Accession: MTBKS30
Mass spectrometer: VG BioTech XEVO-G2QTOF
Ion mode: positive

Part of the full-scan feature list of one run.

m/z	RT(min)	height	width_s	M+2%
413.193	2.30	2.6e2	4	-
631.193	2.30	1.3e2	3	-
301.609	2.33	2.7e2	5	-
111.019	2.33	2.2e2	10	-
181.086	2.33	2.0e2	4	-
183.066	2.33	1.9e2	7	-
376.137	2.33	1.8e2	3	-
147.076	2.33	1.3e2	6	-
415.098	2.34	6.8e2	5	-
283.162	2.34	1.8e2	4	-
111.022	2.34	1.7e2	5	-
363.126	2.34	1.6e2	3	-
137.059	2.34	5.6e2	5	-
165.053	2.34	5.5e2	6	-
198.082	2.34	5.0e2	6	-
195.062	2.34	2.6e2	2	-
210.114	2.34	2.4e2	5	-
301.615	2.34	2.3e2	4	-
113.962	2.34	1.9e2	5	-
154.990	2.34	1.6e2	5	-
96.962	2.34	1.4e2	4	-
389.160	2.35	4.3e2	9	-
603.221	2.36	3.0e2	3	-
251.134	2.36	2.9e2	2	-
251.146	2.36	1.8e2	2	-
427.152	2.36	1.5e2	2	-
355.148	2.36	5.5e2	3	-
514.193	2.36	2.0e2	2	-
690.181	2.37	2.6e2	6	-
182.079	2.37	2.1e2	5	-
102.013	2.37	1.4e2	9	-
130.965	2.38	4.2e2	7	-
190.106	2.38	3.4e2	3	-
186.955	2.38	2.8e2	3	-
169.974	2.38	2.7e2	7	-
320.175	2.38	2.1e2	2	-
208.136	2.38	2.0e2	4	-
389.656	2.38	1.9e2	4	-
184.982	2.38	1.3e2	7	-
113.060	2.39	4.6e2	3	-
